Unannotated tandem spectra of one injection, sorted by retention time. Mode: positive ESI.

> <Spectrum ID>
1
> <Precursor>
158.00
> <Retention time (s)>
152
         m/z         相対強度
=========================
      133.98          100
      106.96           70
      125.47           43
      115.97           43
      152.95           40
       94.77           38
      124.98           38
      108.97           36
      126.97           36
      107.96           34
      120.46           34
       88.96           33
      116.47           32
      117.97           32
      125.97           31
       69.66           31
      106.99           30
       97.95           30
      138.71           29
      134.96           27
       46.22           27
       89.45           27
      134.94           27
      138.96           27
      142.99           27
      102.52           24
      122.95           24
       56.14           23
      137.71           23
      116.93           23
      118.92           23
      135.94           23
      149.95           23
      134.00           22
      143.49           22
      120.95           22

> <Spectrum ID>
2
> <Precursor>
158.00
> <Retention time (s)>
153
         m/z         相対強度
=========================
      124.97          100
      133.98           96
       88.95           64
      116.93           52
      134.98           40
       97.96           38
      142.98           36
      115.97           35
      106.99           31
      106.96           30
       89.45           27
      138.95           26
       89.23           25
      143.98           23
       61.01           22
      140.93           22
       64.16           21
      120.94           20
      138.47           20
      116.47           19
       53.12           18
      107.47           18
      134.94           17
      117.93           16
       83.74           16
       99.95           16
      136.95           16
      152.96           15
       71.89           15
      138.97           15
       91.25           14
      154.95           13
      101.95           11
      134.96           11
      125.27           10
      151.33           10

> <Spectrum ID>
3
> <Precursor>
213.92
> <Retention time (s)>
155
         m/z         相対強度
=========================
      115.97          100
      106.96           98
      142.98           97
      136.95           88
      124.97           87
      178.92           75
      173.97           54
       97.96           53
      134.94           51
      133.98           50
      102.40           50
      173.47           45
      174.97           45
      126.98           44
      168.97           44
      192.95           44
      121.02           43
      116.47           42
      151.94           42
      198.00           42
      141.94           41
      175.00           41
      107.46           40
      196.90           40
      176.97           38
      158.98           37
      169.93           36
      166.17           35
      194.95           35
      192.98           34
      116.97           32
      139.95           31
      189.99           30
       72.15           29
      200.95           28
      116.93           27

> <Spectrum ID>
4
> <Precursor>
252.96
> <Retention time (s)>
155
         m/z         相対強度
=========================
      234.95          100
      198.93           73
      216.94           68
      252.95           39
      236.94           38
      199.92           27
      218.94           24
      235.95           21
      217.94           21
       53.58           20
      100.44           19
      138.98           18
      171.42           18
       83.63           17
      200.98           17
      212.93           17
      216.98           17
      248.96           17
      182.94           17
      207.94           17
      117.44           16
      170.97           16
      214.95           16
      183.91           15
      235.93           15
      167.92           15
      176.90           15
       60.53           15
       90.12           15
      121.95           15
      210.92           15
       88.13           14
      125.96           14
      200.92           13
      156.97           13
      186.44           13

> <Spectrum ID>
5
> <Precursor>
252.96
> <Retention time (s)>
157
         m/z         相対強度
=========================
      234.95          100
      252.95           52
      216.94           36
      198.93           33
      180.92           26
      200.92           24
      217.94           23
      218.93           22
      180.95           20
      181.92           18
      130.94           15
      155.98           15
      120.96           15
      236.04           14
      191.95           14
       73.54           14
      138.97           14
      139.98           14
      164.20           14
      182.94           14
      164.97           13
      203.92           13
       51.79           13
      221.92           13
      168.92           13
      213.42           13
       94.96           12
      199.91           12
       66.07           12
      124.47           12
      182.42           12
      229.90           11
       54.83           11
      151.89           11
      186.94           11
      235.95           11

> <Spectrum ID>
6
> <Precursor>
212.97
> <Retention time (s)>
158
         m/z         相対強度
=========================
      124.98          100
       88.96           96
      163.96           83
      142.98           81
      133.98           69
      154.96           51
      126.97           50
      134.98           49
      107.43           48
      134.48           48
      134.95           48
      115.97           47
       97.96           46
      173.97           46
       53.68           45
      120.94           45
      155.24           45
      133.91           44
      136.93           43
      152.96           43
      172.96           43
      106.98           42
      183.95           41
      147.45           40
      107.96           38
      116.02           38
      106.96           37
      125.48           37
      155.45           37
      189.96           37
      155.98           36
      170.96           36
      169.97           34
      165.04           33
      108.96           32
      116.93           31

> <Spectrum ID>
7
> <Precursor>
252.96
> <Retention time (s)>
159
         m/z         相対強度
=========================
      234.95          100
      198.93           57
      216.94           56
      252.95           52
      208.92           31
      236.93           26
      235.95           25
      138.96           20
      180.92           15
      209.94           15
      178.50           15
      164.93           14
      145.95           14
      156.42           13
      190.42           13
      114.71           13
      217.94           13
       72.18           13
      111.98           13
      135.95           13
      127.95           12
      238.92           12
      240.92           12
      191.93           12
       90.31           12
      118.93           12
      133.98           12
      186.91           12
      173.42           12
      190.93           12
      176.90           11
      199.42           11
       69.51           11
      199.92           11
      237.95           11
      165.89           11

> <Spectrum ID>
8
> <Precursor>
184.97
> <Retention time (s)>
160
         m/z         相対強度
=========================
      133.98          100
      142.98           51
      115.97           47
      138.97           41
      106.97           40
      124.97           39
      172.97           31
      134.05           23
       88.95           23
      144.98           21
       70.22           21
       98.46           21
      143.99           21
       90.95           20
      140.95           20
      174.98           20
      150.95           20
      101.94           19
      116.97           19
      120.95           19
      156.97           19
      118.94           19
      134.48           19
      180.91           19
      104.96           18
      158.98           18
       86.81           18
      122.97           18
      130.44           18
      139.01           18
      100.99           17
      135.98           17
       66.09           17
      105.96           17
      120.92           17
      152.96           17

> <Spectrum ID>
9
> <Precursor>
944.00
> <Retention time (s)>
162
         m/z         相対強度
=========================
      943.98          100
      330.48           30
      944.11           25
      424.47           22
      721.62           15
      942.26           13
      776.64           12

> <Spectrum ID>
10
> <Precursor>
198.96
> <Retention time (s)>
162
         m/z         相対強度
=========================
      138.96          100
      140.96           56
      174.97           53
      122.95           47
      156.96           47
      157.97           33
      176.98           31
      131.34           29
      152.95           29
      192.99           28
       62.18           27
       78.19           26
      175.97           26
      131.98           25
      153.95           24
      120.96           23
      159.01           22
      158.97           22
       79.66           21
      134.94           21
      177.00           21
      194.91           20
      141.97           18
      177.14           18
      116.92           17
      115.98           17
      148.96           17
      135.95           16
      146.22           14
       84.86           11
      139.10            7
      157.99            7
      116.91            5

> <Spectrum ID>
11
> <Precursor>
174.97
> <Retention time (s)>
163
         m/z         相対強度
=========================
      174.97          100
      156.96           63
      170.96           49
      138.95           48
      140.96           43
      152.95           42
      158.97           38
       98.46           36
      157.96           32
      147.97           30
      125.48           30
      158.96           28
      160.05           28
      134.19           25
      124.97           24
       84.13           23
      133.98           23
      103.62           23
       89.45           22
       47.18           22
      139.95           20
      103.79           20
      118.18           20
      132.00           20
      132.20           19
       85.92           18
      134.94           18
      114.97           17
      103.96           17
       46.16           15
       62.81           14
      148.96            9
       55.83            8
      157.35            5

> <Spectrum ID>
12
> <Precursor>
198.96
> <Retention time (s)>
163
         m/z         相対強度
=========================
      156.96          100
      174.97           81
      138.95           64
      158.97           49
       80.88           30
      134.95           27
       65.14           26
      142.97           26
      177.99           25
      141.64           24
       50.20           23
      152.95           22
      118.92           21
      154.95           21
      131.97           21
       63.61           20
      182.94           20
       67.33           19
      153.07           19
      165.90           19
      175.97           19
       91.29           18
      191.94           18
      157.96           18
      173.56           18
      167.67           17
       47.40           17
      123.95           17
      120.96           16
      136.91           16
      155.15           16
      116.91           16
      140.96           15
      158.95           15
      150.93           15
      193.98           14

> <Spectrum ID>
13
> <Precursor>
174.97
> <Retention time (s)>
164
         m/z         相対強度
=========================
      156.96          100
      138.95           88
      174.97           74
      133.98           65
      120.95           59
      116.94           44
      142.99           44
      140.95           37
      128.95           30
      118.93           28
      134.48           27
       51.97           26
       98.96           26
      150.94           25
      124.97           25
       98.99           25
       98.46           24
       57.34           24
      122.95           24
      140.97           24
      115.98           23
       97.96           23
      116.97           23
      157.98           23
      106.96           22
      108.02           22
      145.95           21
       83.80           20
      154.95           20
       89.45           20
      139.95           20
      158.97           20
       46.02           19
       86.17           19
      170.96           19
      152.96           18

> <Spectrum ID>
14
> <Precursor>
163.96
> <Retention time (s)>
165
         m/z         相対強度
=========================
      133.98          100
      142.99           94
      115.97           71
      106.97           68
      125.47           66
      124.97           58
      117.94           55
      148.02           54
      163.96           54
       97.97           51
      151.91           51
      125.98           49
      134.94           49
      116.93           46
      139.95           46
      104.91           44
       98.96           41
      135.97           40
      113.02           22
      145.93           18

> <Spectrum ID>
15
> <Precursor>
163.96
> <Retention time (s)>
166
         m/z         相対強度
=========================
      142.97          100
      163.95           94
      124.98           91
      106.96           79
      115.97           77
      156.98           77
      117.95           73
       97.96           71
       88.95           68
      125.98           67
      133.98           67
      134.94           65
      145.95           65
      116.94           64
      138.95           62
      104.95           61
      160.06           61
      122.95           56
      120.93           53
       48.35           50
      123.01           48
       77.40            8

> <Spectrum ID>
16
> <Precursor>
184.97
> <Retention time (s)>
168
         m/z         相対強度
=========================
      124.98          100
      133.98           88
      115.97           69
      106.96           55
      134.95           39
      142.99           34
      143.49           34
      108.95           30
      141.94           30
      155.46           30
      107.46           29
      118.94           29
      128.94           29
      174.98           29
       65.37           28
       88.95           28
      134.48           28
       97.96           27
      126.01           27
      116.97           26
       62.43           25
       66.72           25
      136.95           25
      139.01           25
      134.98           24
      176.91           24
      116.93           24
      122.99           24
       87.94           23
      166.95           22
       98.97           22
      120.94           21
      170.96           20
      182.98           20
      130.00           19
      158.97           18

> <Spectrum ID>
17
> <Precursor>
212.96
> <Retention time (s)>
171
         m/z         相対強度
=========================
      133.98          100
      124.98           69
      164.92           60
       97.96           59
      138.96           43
      171.69           38
       88.95           35
      107.56           35
      125.98           35
      163.98           34
      108.85           34
      104.96           32
      155.04           31
      152.96           30
      161.97           30
      164.46           30
      168.97           28
       90.96           28
      120.94           27
      145.95           27
      163.11           27
      142.98           27
      116.06           26
      170.96           26
      106.97           26
       89.45           25
      131.95           25
       99.06           24
      176.98           24
      200.94           24
      115.97           23
      153.96           23
      194.90           23
       89.95           23
      132.90           23
       98.96           22

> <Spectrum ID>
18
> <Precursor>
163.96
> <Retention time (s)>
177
         m/z         相対強度
=========================
      124.97          100
      142.98           59
      133.98           52
      154.96           31
      134.48           28
       71.27           27
      134.98           25
      115.97           24
      104.95           22
       78.08           22
      116.93           22
      106.97           22
       88.95           21
      107.97           20
      157.96           20
       97.96           18
      125.48           18
      120.46           16
       72.72           13
      126.86            9
      134.12            6

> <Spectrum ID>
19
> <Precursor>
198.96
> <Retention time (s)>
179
         m/z         相対強度
=========================
      174.97          100
      156.96           71
      138.95           65
      134.94           62
      140.96           39
      116.94           27
      140.98           26
       87.87           25
       62.55           24
      176.98           24
      148.80           24
      175.00           23
      120.58           22
      150.95           22
      115.88           21
      136.94           21
      170.96           21
      122.95           20
      179.99           19
       90.20           18
      117.93           18
      175.97           17
      196.91           17
       98.98           16
      110.97           16
      177.98           16
      194.99           16
      147.45           15
      106.99           15
      120.95           15
      152.97           15
      163.99           15
      121.43           14
      141.94           13
      195.99           13
       56.41           13

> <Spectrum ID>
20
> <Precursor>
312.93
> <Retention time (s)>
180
         m/z         相対強度
=========================
      276.91          100
      294.92           79
      258.89           53
      312.92           53
      207.91           43
      206.88           42
      266.94           40
      291.40           40
      290.89           39
      282.90           38
      246.91           35
      290.38           35
      287.96           34
      293.90           34
      264.91           32
      280.85           32
      297.92           31
      295.91           30
      255.90           29
      282.39           29
      286.90           29
      296.90           29
      228.89           28
      300.39           28
      259.79           27
      238.89           26
      233.89           26
      297.34           26
      195.93           25
      278.89           25
      273.89           23
      215.93           22
      294.87           22
       70.35           21
      276.94           20
      158.94           19

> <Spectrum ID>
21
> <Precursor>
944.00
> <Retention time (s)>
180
         m/z         相対強度
=========================
      943.99          100
      507.99           57
      656.34           55
      807.66           49
      312.96           48
      944.05           47
      771.62           37
      467.54           31
      932.18           29
      924.33           27
      902.00           26
      765.68           19
      941.02           18
      772.88           14
      717.20            5

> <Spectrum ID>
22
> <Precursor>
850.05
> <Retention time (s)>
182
         m/z         相対強度
=========================
      807.99          100
      809.00           70
      645.28           66
      757.64           54
      175.99           49
      604.65           43
      548.64           42
      247.01           39
      431.96           39
      347.99           36
      563.94           35
      689.72           34
      848.08           29
      672.94           28
      299.08           26
      693.99           24
      810.01           24
      268.11           23
      505.71           22
      543.94           22
      584.93           22
      694.15           21
      790.07           21
      563.99           10
      665.99            5

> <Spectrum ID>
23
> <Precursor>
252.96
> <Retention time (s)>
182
         m/z         相対強度
=========================
      234.95          100
      198.92           89
      216.94           54
      180.92           25
      199.84           18
      173.92           15
      212.93           15
      186.93           14
      201.07           14
      120.95           14
      214.91           13
      161.00           13
       91.45           12
      239.91           12
      252.96           12
      173.03           12
      216.70           12
      249.95           12
       90.78           12
      133.06           12
      153.02           12
      183.70           12
      235.94           12
      236.95           12
      110.56           12
      216.98           12
      227.58           12
      151.15           11
      169.98           11
      194.92           11
      210.91           11
      217.94           11
      218.94           11
      113.92           11
      166.93           11
      182.92           11

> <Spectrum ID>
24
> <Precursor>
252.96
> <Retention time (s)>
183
         m/z         相対強度
=========================
      198.93          100
      234.95           89
      169.94           40
      216.94           36
      236.95           34
      180.95           25
      180.92           23
      218.93           23
       75.31           23
      178.93           22
      138.96           21
      217.27           21
       54.48           21
      170.96           21
      176.90           21
      196.94           21
      157.04           20
      236.99           20
       62.45           19
      174.99           19
      235.95           19
      186.48           18
      188.39           18
      252.95           18
       98.23           17
      186.93           17
       91.82           17
      126.70           17
      194.27           17
      107.01           17
      165.90           16
      200.89           16
      232.96           16
       47.47           16
      168.98           16
       96.49           15

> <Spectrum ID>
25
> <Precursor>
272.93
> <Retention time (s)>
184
         m/z         相対強度
=========================
      234.95          100
      198.94           68
      158.93           55
      208.93           43
      215.91           43
      180.92           41
      216.94           37
      194.91           36
      230.08           35
      216.38           35
      252.96           34
      115.72           29
      169.03           29
      163.20           28
      176.89           28
      108.75           27
      214.87           27
      208.87           25
      249.91           25
      215.88           24
      226.93           20
      152.95           20
      210.07           20
      210.92           11

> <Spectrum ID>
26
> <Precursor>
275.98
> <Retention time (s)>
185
         m/z         相対強度
=========================
      234.95          100
      158.92           73
      169.99           62
      220.90           61
       52.27           60
      204.93           60
      212.40           57
      252.97           56
       72.03           54
      116.93           53
      123.00           53
      190.89           52
      219.93           49
      233.91           49
       80.73           47
       89.38           47
      186.40           47
      199.92           47
      215.88           47
      168.93           46
      176.56           46
      211.95           46
      269.92           44
      134.94           43
      154.93           43
      180.91           43
      187.05           43
      207.91           43
       97.68           42
      162.93           42
      183.95           42
      197.93           42
      244.82           42
      182.91           41
      198.93           41
      151.23           39

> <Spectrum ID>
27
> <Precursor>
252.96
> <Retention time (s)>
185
         m/z         相対強度
=========================
      234.95          100
      216.94           83
      198.93           68
      180.92           45
      218.94           34
      209.95           31
      252.96           28
       84.89           28
      236.95           28
      231.43           27
      235.95           27
      199.94           24
      208.92           24
      129.46           24
      238.91           21
      200.94           21
      182.96           20
      223.88           20
      245.81           20
      135.00           20
      198.96           20
      206.91           19
      156.98           19
      174.94           19
      183.93           18
       97.22           18
      163.94           18
      140.53           17
      214.95           16
      186.40           16
      134.94           16
      217.94           16
      132.86           15
      168.78           15
       77.33           15
      199.91           15

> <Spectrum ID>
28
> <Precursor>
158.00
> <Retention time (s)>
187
         m/z         相対強度
=========================
      133.98          100
      142.99           96
       97.96           86
      106.96           60
      124.97           56
      115.97           48
      152.95           48
      134.94           48
       63.70           44
      116.93           40
       88.95           38
      116.97           36
      122.95           34
      143.48           33
      124.95           31
       53.69           30
      125.47           29
      138.93           28
       98.96           28
       89.95           27
      124.84           27
      106.43           25
      139.94           25
      106.94           22
      122.94           21
      103.26           21
      120.95           19
      138.95           17
      148.89           17
       77.01           16
      124.91           16
       77.68           13
      105.05           12
       90.46           10
       98.28           10
      136.54            7

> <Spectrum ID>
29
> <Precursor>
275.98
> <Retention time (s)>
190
         m/z         相対強度
=========================
      198.93          100
      216.94           58
      234.95           42
      218.94           41
      134.95           40
      254.90           30
      177.91           29
      154.94           27
      243.43           27
      156.98           26
      176.93           25
       68.89           24
      162.94           23
      222.92           23
      236.94           22
      245.91           21
      178.91           21
      158.93           20
      173.05           20
      202.93           20
      234.99           20
      181.03           20
      218.90           20
      180.92           19
      187.01           19
      235.91           19
      132.64           19
      158.97           19
      261.93           19
      128.92           19
      132.90           18
      199.93           18
      248.93           18
      134.35           18
      152.96           18
      180.95           18

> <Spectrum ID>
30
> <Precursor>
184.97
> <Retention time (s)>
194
         m/z         相対強度
=========================
      133.98          100
      124.97           76
      126.48           46
       97.96           46
       88.96           45
      142.98           38
      143.98           34
      163.96           33
      125.01           32
      115.97           31
      134.94           31
      116.93           29
      120.96           28
      174.99           28
      156.97           26
      138.96           24
      166.97           24
      121.96           24
      125.97           23
      164.41           23
       89.45           22
      128.38           22
      169.89           19
      156.11           18
      122.97           16
      132.07           14
       63.77           12
      138.27            9
      125.85            5

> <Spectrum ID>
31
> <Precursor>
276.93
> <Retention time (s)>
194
         m/z         相対強度
=========================
      198.93          100
      152.96           39
      134.94           31
      256.90           31
      123.93           30
      162.94           30
      235.96           29
      252.95           29
      132.25           28
      216.94           28
      238.43           28
      250.94           27
      183.91           26
      236.95           26
      144.91           25
      212.92           25
       54.10           25
      238.91           25
      260.90           25
      180.92           24
       72.73           23
      156.97           22
      200.94           22
       63.93           21
      204.94           21
      135.90           21
      221.96           21
       95.77           19
      199.93           19
      144.93           18
      170.98           18
      203.00           18
      188.98           18
      178.93           17
      180.96           17
      182.91           17

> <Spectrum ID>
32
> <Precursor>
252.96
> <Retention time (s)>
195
         m/z         相対強度
=========================
      198.93          100
      216.94           75
      234.94           54
      218.96           44
      252.95           34
      182.94           31
      203.91           30
      162.46           28
      236.93           28
      108.04           27
      174.99           27
       58.76           26
      156.97           26
      116.93           25
      200.95           25
      136.94           25
      217.94           25
      123.18           24
      162.87           24
      180.92           24
      209.93           24
      232.93           23
       76.81           23
      199.92           23
      211.06           23
      223.92           23
      228.96           23
      178.93           22
      208.93           22
      231.41           22
      194.90           21
      200.93           21
      248.94           20
       83.92           20
      158.92           20
      208.91           20

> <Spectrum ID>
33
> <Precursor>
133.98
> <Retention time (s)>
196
         m/z         相対強度
=========================
      133.98          100
      127.00           49
      112.87           40
       75.35           32

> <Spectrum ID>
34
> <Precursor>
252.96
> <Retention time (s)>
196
         m/z         相対強度
=========================
      198.93          100
      234.95           81
      216.94           67
      180.92           45
      236.95           37
      235.96           23
      167.94           21
       49.33           20
       45.68           20
      236.99           18
      192.94           18
      217.94           18
       79.14           18
      197.76           17
       56.81           17
      166.44           17
      165.92           17
      199.93           17
      200.93           15
       69.53           15
      208.93           14
      156.98           14
      242.93           14
      150.92           14
      185.92           14
      204.96           13
      218.94           13
      138.97           12
      178.91           12
      252.63           12
      147.57           12
      178.95           12
      252.96           11
      198.56           11
       99.11           10
      174.98           10

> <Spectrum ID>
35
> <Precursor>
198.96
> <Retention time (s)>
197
         m/z         相対強度
=========================
      156.97          100
      120.96           96
      174.98           96
      176.98           84
      122.94           64
      138.96           54
       99.13           53
       53.29           49
       66.16           46
       63.65           41
      106.42           41
      123.95           40
      157.19           38
      178.92           38
       49.37           38
      105.53           38
       53.59           37
      141.95           37
      117.93           36
      123.23           36
       56.25           35
       77.12           35
      120.98           34
      133.14           34
      157.96           34
      169.97           34
      194.99           34
       72.32           33
      153.92           33
      182.98           33
      106.99           32
      108.28           32
      148.97           32
      175.98           32
      158.96           32
      116.97           31

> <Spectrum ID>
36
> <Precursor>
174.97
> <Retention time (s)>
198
         m/z         相対強度
=========================
      156.96          100
      138.95           97
      174.98           67
      139.95           49
      121.95           38
      142.98           38
      151.49           38
      120.95           37
      106.99           32
      152.96           32
      122.98           32
      116.18           31
      124.97           31
      139.44           31
      121.01           29
      173.47           29
      140.36           28
      157.00           28
      158.97           28
      116.93           27
      135.95           27
      140.96           27
      175.01           27
      134.48           26
      155.00           25
      166.95           25
       73.73           24
       57.51           22
      135.84           22
      122.95           22
      137.96           22
       96.13           21
      128.36           20
      157.97           20
      157.13           19
      166.30           19

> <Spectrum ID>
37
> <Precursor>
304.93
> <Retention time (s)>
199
         m/z         相対強度
=========================
      245.90          100
      227.88           66
      169.02           45
      213.93           45
      220.88           39
      198.94           38
      247.88           37
      260.90           37
      255.13           36
      201.91           34
      167.94           33
      194.91           32
      223.88           32
      237.88           32
      100.42           29
      172.88           29
      229.87           29
      170.96           28
      259.89           27
      153.62           27
      185.05           26
      263.90           23
      264.85           20
      263.35           18
      159.49           15
      246.89           13
      164.99           11
      241.21           10
       51.47            7

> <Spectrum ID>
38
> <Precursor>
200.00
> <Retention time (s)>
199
         m/z         相対強度
=========================
      140.96          100
      156.96           82
      176.98           70
      138.96           63
      174.97           61
      120.95           47
      158.97           39
       46.95           36
      138.95           33
      116.99           30
      157.99           30
       56.15           29
       50.66           28
      107.01           28
      131.98           28
      134.96           27
      114.96           26
      191.94           26
      115.99           25
      139.95           25
      148.83           25
      194.99           25
      130.97           24
      150.58           24
      113.97           24
      116.94           24
      149.96           24
       76.30           23
       98.00           23
      149.20           23
      122.95           22
      107.96           21
      168.96           21
      145.22           20
      180.74           20
      150.95           18

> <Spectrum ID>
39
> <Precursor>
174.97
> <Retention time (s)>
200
         m/z         相対強度
=========================
      174.97          100
      156.96           46
      124.98           45
      133.98           32
       45.74           30
      120.96           29
       88.95           27
      140.96           26
      142.98           26
      152.95           25
       81.14           25
      133.87           25
      155.46           24
      100.60           23
      115.97           23
      121.73           23
      173.11           22
      106.99           21
      125.04           20
      116.93           20
      134.95           20
      120.94           19
      130.01           19
       97.96           19
      118.95           18
       67.45           18
      121.71           18
      145.03           18
      157.96           17
      168.96           17
      122.94           17
      124.63           17
      174.62           17
      138.60           16
      158.96           16
      115.53           15

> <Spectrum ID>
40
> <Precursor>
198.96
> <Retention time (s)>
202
         m/z         相対強度
=========================
      156.96          100
      120.95           89
      158.97           81
      176.98           57
      140.96           51
      174.97           50
      138.95           48
      113.96           43
      138.96           36
      134.94           29
      144.52           26
      142.83           25
       63.03           24
      110.34           24
      140.93           24
      150.95           24
       80.70           23
      134.89           23
       80.33           22
       74.78           21
      116.94           21
      116.97           21
      164.90           21
       88.23           20
      122.94           20
      127.46           20
      138.98           20
      139.96           20
      168.96           20
      106.99           20
      194.99           20
       56.18           19
      103.04           19
      193.93           19
      175.97           19
       85.00           18

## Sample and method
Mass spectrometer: maXis
Study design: Fractions of extracts from 39 marine-derived actinomycete bacterial strains were analysed by LC-MS for natural product discovery. Solvent blanks are interspersed between samples. No experimental comparison is designed.
This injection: run type: blank
Project: ICBG Stuffs Upload
Keywords: proteomics
